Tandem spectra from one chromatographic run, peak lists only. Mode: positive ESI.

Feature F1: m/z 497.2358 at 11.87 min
80.9461 (6), 83.0602 (6), 90.9756 (77), 123.0395 (12), 158.9619 (100), 163.0695 (9), 177.0852 (10), 179.0638 (10), 179.1018 (6), 181.0790 (6), 211.0948 (10), 221.1170 (9), 226.9504 (59), 237.1065 (13), 277.1401 (6), 318.7924 (10), 349.1599 (6), 494.3391 (7)

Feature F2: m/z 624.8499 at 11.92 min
90.9754 (3), 123.0407 (4), 137.0572 (4), 158.9641 (13), 195.0994 (3), 200.9485 (5), 216.9201 (8), 218.9194 (5), 226.9489 (26), 237.1062 (4), 238.1127 (3), 323.1432 (3), 351.1741 (4), 352.8962 (3), 540.0054 (9), 558.0192 (4), 622.0296 (100), 623.0298 (17)

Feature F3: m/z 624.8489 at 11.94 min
90.9761 (6), 123.0402 (5), 158.9620 (12), 197.0809 (3), 216.9229 (11), 218.9181 (5), 226.9507 (25), 415.9649 (3), 455.9821 (4), 477.9875 (6), 478.9868 (3), 484.2818 (3), 493.2161 (3), 495.2500 (3), 540.0056 (10), 558.0140 (4), 622.0290 (100), 623.0339 (27)

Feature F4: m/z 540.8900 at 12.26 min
123.0416 (11), 132.9855 (5), 181.0815 (7), 193.0775 (6), 197.0721 (7), 200.9510 (100), 201.9534 (6), 216.9190 (7), 226.9481 (14), 237.1094 (8), 239.0899 (5), 251.1259 (5), 268.9573 (6), 295.1521 (5), 297.1295 (6), 336.9254 (26), 538.2670 (9), 539.2847 (23)

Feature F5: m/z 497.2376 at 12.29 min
90.9749 (80), 121.0639 (6), 123.0424 (17), 158.9630 (100), 167.0695 (7), 179.0655 (9), 193.0796 (8), 197.0798 (7), 209.0777 (11), 219.0954 (7), 226.9503 (57), 237.1090 (12), 239.0851 (8), 251.0890 (6), 251.1242 (9), 265.1014 (6), 280.1268 (8), 307.1484 (6)

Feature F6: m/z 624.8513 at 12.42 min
80.9467 (4), 90.9755 (10), 123.0410 (7), 158.9619 (9), 179.0613 (4), 193.0831 (4), 200.9506 (4), 216.9212 (18), 226.9492 (24), 251.0960 (3), 393.9723 (4), 415.9716 (4), 478.9955 (6), 540.0056 (11), 558.0175 (5), 621.4065 (3), 622.0286 (100), 623.0312 (25)

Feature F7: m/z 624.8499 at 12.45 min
90.9770 (4), 108.0552 (3), 158.9639 (9), 200.9478 (3), 216.9218 (16), 218.9195 (6), 226.9506 (28), 237.1115 (4), 294.9398 (3), 295.1162 (3), 295.1597 (3), 352.8937 (4), 354.8940 (4), 540.0066 (13), 541.0114 (4), 621.4223 (3), 622.0289 (100), 623.0295 (17)

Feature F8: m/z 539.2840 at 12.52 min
83.0584 (11), 123.0421 (11), 137.0564 (7), 158.9609 (16), 175.0697 (6), 179.0669 (16), 181.0467 (9), 181.0826 (9), 197.0813 (8), 200.9504 (100), 226.9496 (9), 237.1083 (16), 251.1236 (10), 253.1066 (7), 267.1143 (8), 291.1177 (7), 295.1509 (7), 537.2491 (15)

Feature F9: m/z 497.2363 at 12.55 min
80.9454 (7), 90.9757 (100), 121.0633 (5), 123.0404 (16), 158.9634 (92), 162.9937 (9), 191.0634 (7), 193.0806 (8), 207.0986 (6), 226.9501 (46), 235.1266 (6), 237.1035 (7), 251.1275 (9), 253.1030 (7), 289.7955 (6), 307.1518 (7), 318.7886 (9), 323.1464 (6)

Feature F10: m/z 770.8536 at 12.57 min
123.0423 (8), 132.9851 (8), 158.9614 (8), 200.9517 (18), 209.0747 (7), 216.9187 (10), 218.9189 (6), 226.9501 (100), 237.1085 (14), 293.1409 (5), 294.9436 (9), 336.9405 (5), 362.9232 (23), 413.1781 (6), 430.9148 (20), 431.9095 (7), 498.8952 (8), 566.8797 (6)

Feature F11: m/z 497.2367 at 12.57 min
90.9757 (96), 121.0601 (11), 123.0397 (31), 158.9623 (100), 181.0844 (8), 193.0788 (10), 193.1231 (8), 209.0763 (11), 221.1117 (8), 226.9499 (57), 235.1276 (6), 237.1120 (7), 251.1215 (6), 255.1268 (9), 295.1507 (10), 305.1399 (7), 365.1920 (6), 377.1950 (6)

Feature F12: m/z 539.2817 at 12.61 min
64.9784 (9), 123.0421 (9), 158.9663 (14), 179.0661 (11), 197.0761 (10), 200.9515 (100), 209.0760 (8), 216.9198 (16), 235.1291 (8), 237.1158 (9), 251.1210 (8), 256.2672 (11), 265.1060 (10), 283.1154 (11), 284.2929 (11), 411.1997 (11), 537.2629 (13), 539.2777 (8)

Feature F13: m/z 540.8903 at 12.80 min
64.9761 (5), 83.0589 (10), 123.0401 (13), 158.9640 (16), 181.0803 (5), 200.9509 (100), 216.9203 (11), 218.9236 (7), 226.9502 (10), 237.1064 (7), 256.2710 (5), 267.1162 (6), 283.1074 (7), 295.1520 (11), 336.9268 (37), 404.9097 (5), 538.3401 (6), 539.2751 (15)

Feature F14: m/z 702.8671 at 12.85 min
90.9752 (12), 158.9622 (18), 181.0833 (3), 193.0801 (4), 200.9494 (6), 209.0796 (4), 216.9211 (6), 223.0891 (4), 226.9497 (100), 251.1276 (4), 255.1149 (4), 294.9390 (7), 309.1254 (4), 311.1108 (4), 362.9254 (22), 363.9344 (4), 430.9131 (9), 700.4203 (4)

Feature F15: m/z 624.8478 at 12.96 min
90.9749 (4), 123.0391 (2), 132.9858 (3), 137.0548 (2), 158.9631 (7), 200.9493 (4), 216.9223 (11), 218.9214 (2), 226.9523 (22), 251.1317 (2), 279.1184 (2), 352.9023 (4), 455.9896 (2), 477.9940 (2), 540.0081 (7), 558.0217 (2), 622.0280 (100), 623.0341 (15)

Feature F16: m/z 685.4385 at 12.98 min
80.9462 (2), 90.9757 (3), 123.0383 (2), 132.9876 (3), 158.9634 (6), 181.0817 (5), 195.0938 (2), 200.9468 (2), 209.0733 (2), 216.9217 (9), 218.9177 (5), 223.0899 (3), 226.9494 (16), 253.1046 (3), 295.1418 (2), 336.9247 (2), 683.6202 (3), 685.4367 (100)

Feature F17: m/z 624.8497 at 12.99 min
90.9753 (9), 158.9608 (12), 181.0829 (3), 193.0820 (3), 200.9484 (5), 216.9210 (14), 218.9185 (3), 226.9487 (28), 237.1102 (3), 307.1461 (4), 365.1563 (3), 393.9686 (4), 455.9843 (3), 475.9962 (3), 540.0064 (9), 558.0161 (4), 622.0275 (100), 623.0333 (25)

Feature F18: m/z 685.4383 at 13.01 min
137.0538 (3), 179.0697 (2), 197.0796 (3), 216.9213 (14), 218.9203 (2), 226.9499 (16), 253.0985 (3), 255.1211 (2), 281.1328 (2), 295.1486 (2), 311.1413 (2), 321.1251 (2), 352.9015 (3), 411.1043 (2), 668.6369 (2), 683.3690 (3), 683.6388 (2), 685.4363 (100)

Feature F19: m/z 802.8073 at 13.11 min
90.9752 (10), 158.9623 (17), 200.9492 (22), 201.9550 (7), 218.9162 (9), 226.9490 (100), 251.0953 (7), 293.1322 (6), 311.1516 (7), 336.9244 (29), 362.9234 (23), 394.8831 (18), 430.9129 (18), 462.8721 (7), 464.8610 (7), 472.8993 (6), 498.9056 (8), 556.8816 (6)

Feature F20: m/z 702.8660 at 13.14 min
90.9752 (7), 121.0603 (1), 158.9617 (23), 200.9506 (4), 226.9502 (100), 227.9560 (5), 228.9537 (2), 294.8621 (1), 294.9365 (7), 295.9449 (1), 310.9268 (1), 362.8506 (2), 362.9229 (16), 363.9318 (1), 368.8874 (1), 430.9117 (6)

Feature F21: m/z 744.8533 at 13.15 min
83.0590 (15), 90.9764 (7), 137.0570 (4), 158.9622 (9), 200.9512 (100), 201.9517 (3), 226.9519 (20), 249.1083 (3), 268.9398 (3), 310.9310 (3), 336.9266 (64), 337.9301 (4), 404.9140 (23), 405.0028 (3), 430.9112 (3), 472.8957 (14), 540.8859 (6), 582.8735 (4)

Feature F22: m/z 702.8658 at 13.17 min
90.9755 (8), 158.9622 (16), 200.9510 (2), 226.9501 (100), 227.9546 (4), 228.9532 (2), 294.9376 (5), 362.9258 (19), 363.9318 (1), 430.9125 (6)

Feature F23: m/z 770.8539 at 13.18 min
90.9750 (3), 158.9637 (13), 200.9500 (2), 216.9219 (1), 226.9502 (100), 227.9531 (3), 228.9495 (1), 294.9378 (11), 298.9710 (2), 362.9238 (38), 363.9265 (3), 364.9355 (1), 430.9127 (22), 431.9212 (2), 472.9100 (1), 498.8992 (5), 566.8875 (2), 572.8500 (1)

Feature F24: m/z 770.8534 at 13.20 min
90.9752 (2), 123.0421 (1), 158.9631 (12), 216.9196 (1), 226.9504 (100), 227.9535 (5), 228.9559 (2), 294.9370 (6), 310.9297 (2), 362.9241 (30), 363.9325 (1), 368.8884 (3), 378.9155 (2), 404.9057 (1), 430.9134 (18), 431.9121 (3), 498.8990 (4), 566.8784 (2)

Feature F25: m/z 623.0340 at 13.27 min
64.9767 (14), 186.9611 (5), 200.9500 (17), 226.9493 (19), 280.8940 (66), 282.8903 (19), 331.9550 (8), 348.8917 (5), 351.9599 (10), 393.9716 (10), 413.9800 (11), 455.9825 (7), 475.9890 (17), 477.9964 (22), 540.0050 (72), 541.0017 (9), 558.0176 (17), 623.0332 (100)

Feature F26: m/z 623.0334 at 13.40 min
289.9433 (10), 311.9420 (5), 331.9524 (8), 351.9600 (6), 393.9700 (22), 395.9663 (9), 413.9744 (11), 415.9693 (10), 455.9857 (20), 475.9932 (22), 477.9898 (32), 540.0038 (92), 541.0100 (11), 558.0176 (39), 623.0319 (100)

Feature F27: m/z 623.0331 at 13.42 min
331.9539 (4), 351.9628 (6), 393.9700 (15), 413.9770 (7), 415.9729 (9), 455.9882 (12), 457.9794 (7), 475.9928 (14), 477.9899 (27), 478.9967 (5), 540.0062 (75), 541.0117 (6), 558.0198 (26), 623.0318 (100)

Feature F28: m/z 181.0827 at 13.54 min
53.9392 (6), 55.9339 (41), 56.9409 (65), 72.9362 (32), 84.9365 (5), 84.9583 (7), 97.9671 (100), 100.9299 (15), 113.9617 (22), 117.9416 (6), 118.9411 (21), 128.9372 (14), 136.9504 (10)

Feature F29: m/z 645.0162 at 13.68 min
97.0638 (31), 214.9155 (19), 253.0692 (19), 288.9265 (18), 405.1244 (16), 471.2123 (17), 472.6956 (19), 488.7085 (14), 505.6939 (18), 517.7249 (16), 521.7129 (17), 525.7494 (20), 533.7506 (15), 565.6285 (16), 571.6696 (16), 580.9258 (15), 622.0200 (61), 645.0148 (100)

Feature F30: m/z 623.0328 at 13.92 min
289.9431 (3), 290.9273 (3), 331.9528 (9), 351.9606 (4), 393.9702 (12), 395.9665 (4), 413.9767 (8), 415.9724 (10), 455.9882 (15), 457.9852 (6), 475.9918 (15), 477.9870 (35), 540.0048 (75), 541.0106 (9), 558.0149 (25), 623.0325 (100)

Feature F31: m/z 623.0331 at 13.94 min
289.9415 (6), 331.9529 (7), 393.9723 (9), 413.9777 (7), 415.9742 (7), 455.9879 (14), 457.9835 (5), 475.9938 (12), 477.9872 (36), 540.0059 (84), 541.0080 (8), 558.0137 (24), 623.0329 (100)

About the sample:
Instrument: maXis
Study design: Stool and serum metabolomes of patients with inflammatory bowel disease (Crohn's disease, ulcerative colitis) and healthy controls were profiled by untargeted LC-MS/MS. The design compares disease groups and sample types to find molecular signatures of Crohn's disease location and severity.
Run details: run type: blank
Study: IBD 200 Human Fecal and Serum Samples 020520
